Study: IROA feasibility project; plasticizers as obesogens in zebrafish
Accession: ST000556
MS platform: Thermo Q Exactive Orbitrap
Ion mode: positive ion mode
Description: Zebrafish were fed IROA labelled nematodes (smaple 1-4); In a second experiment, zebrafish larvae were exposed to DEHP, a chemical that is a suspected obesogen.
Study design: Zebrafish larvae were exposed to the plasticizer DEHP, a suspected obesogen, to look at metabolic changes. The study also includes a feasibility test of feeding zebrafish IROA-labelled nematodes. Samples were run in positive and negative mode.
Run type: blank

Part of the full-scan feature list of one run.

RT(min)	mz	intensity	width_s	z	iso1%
5.22	84.960	9.8e5	256	-	-
5.80	83.022	2.7e5	6	-	-
5.91	83.022	2.0e5	4	-	-
5.92	134.045	1.4e5	46	1	6
6.10	157.083	1.6e5	3	1	9
6.20	162.998	5.3e5	127	-	-
6.26	90.055	5.3e5	55	-	-
6.30	102.128	4.8e5	9	1	8
6.32	131.081	2.6e5	56	-	-
6.48	157.083	3.3e5	4	1	5
6.51	185.627	2.8e5	5	2	22
6.52	123.080	1.4e5	9	-	-
6.56	97.515	1.4e5	194	-	-
6.60	98.512	2.0e6	250	-	-
6.64	145.035	3.7e5	178	-	-
6.65	194.118	1.1e6	12	1	16
6.65	210.112	1.4e5	12	1	14
6.82	157.083	3.2e5	3	1	6
6.82	135.101	3.2e5	2	1	7
6.98	122.547	7.1e5	1	-	-
7.06	178.123	3.5e5	6	1	12
7.08	239.148	1.6e5	3	1	9
7.08	114.091	5.9e5	3	1	8
7.12	100.510	1.7e5	221	-	-
7.23	99.513	3.8e5	246	-	-
7.24	158.961	9.3e5	219	-	-
7.30	89.507	2.0e5	69	-	-
7.32	82.022	1.4e5	20	-	-
7.34	300.201	2.0e5	2	1	10
7.38	144.982	4.1e5	18	1	5
7.38	150.127	1.7e6	4	1	10
7.40	192.138	4.2e5	3	1	13
7.45	113.096	1.5e5	2	1	9
7.47	89.507	2.0e5	9	-	-
7.50	82.022	1.6e5	9	-	-
7.51	82.537	6.6e5	308	-	-
7.54	344.226	2.4e5	2	1	18
7.58	149.117	9.0e5	9	1	8
7.58	74.060	1.4e5	27	-	-
7.60	171.099	1.6e6	9	1	8
7.64	89.507	2.1e5	5	-	-
7.67	215.125	1.4e5	9	-	-
7.71	388.252	2.0e5	2	1	17
7.74	82.022	1.6e5	12	-	-
7.74	171.992	4.6e5	273	-	-
7.75	111.117	1.4e5	2	1	11
7.82	82.022	1.8e5	6	-	-
7.84	89.507	2.2e5	10	-	-
7.86	158.096	3.5e5	4	1	12
7.87	432.280	1.4e5	2	1	22
7.87	130.159	7.5e5	3	1	8
7.88	82.022	1.7e5	2	-	-
7.92	82.022	1.7e5	2	-	-
7.97	216.138	5.3e5	2	1	14
7.97	114.073	1.9e5	81	-	-
7.97	82.022	1.8e5	3	-	-
8.01	82.022	1.8e5	5	-	-
8.04	155.118	4.1e5	2	1	9
8.08	70.012	1.1e6	144	-	-
8.16	149.023	1.9e5	19	-	-
8.21	82.022	2.0e5	11	-	-
8.26	82.022	1.8e5	2	-	-
8.32	82.022	2.0e5	3	-	-
8.34	70.012	1.1e6	4	-	-
8.35	91.024	2.3e5	289	-	-
8.36	199.987	2.7e5	252	1	6
8.36	89.507	2.2e5	42	-	-
8.36	137.132	1.7e5	4	1	10
8.38	82.022	2.1e5	8	-	-
8.39	92.522	4.8e5	291	-	-
8.39	209.115	1.9e5	4	1	9
8.42	70.012	1.1e6	7	-	-
8.43	273.167	1.5e5	5	1	14
8.46	109.101	5.1e5	2	1	10
8.46	127.112	1.9e5	2	1	11
8.57	148.052	2.0e5	3	-	-
8.58	157.086	2.4e5	4	1	11
8.61	90.526	1.8e7	322	-	-
8.61	81.521	3.6e6	113	-	-
8.61	91.027	1.2e6	316	-	-
8.61	89.507	2.3e5	25	-	-
8.62	70.012	1.1e6	10	-	-
8.62	82.022	2.1e5	9	-	-
8.62	79.018	7.9e5	13	-	-
8.65	70.012	1.1e6	8	-	-
8.65	79.018	7.5e5	4	-	-
8.67	167.055	2.9e5	7	-	-
8.67	190.071	2.2e5	6	-	-
8.67	149.045	4.1e5	7	-	-
8.72	167.083	3.2e6	2	1	7
8.72	111.020	8.9e5	365	-	-
8.72	189.065	5.5e5	2	-	-
8.72	139.052	2.0e5	2	-	-
8.73	363.237	1.7e5	3	1	25
8.73	181.099	1.6e5	2	2	23
8.76	100.029	1.8e5	296	-	-
8.76	82.022	2.1e5	7	-	-
8.76	110.522	1.5e5	275	-	-
8.78	100.033	3.7e5	630	-	-
8.78	99.531	5.4e6	647	1	1
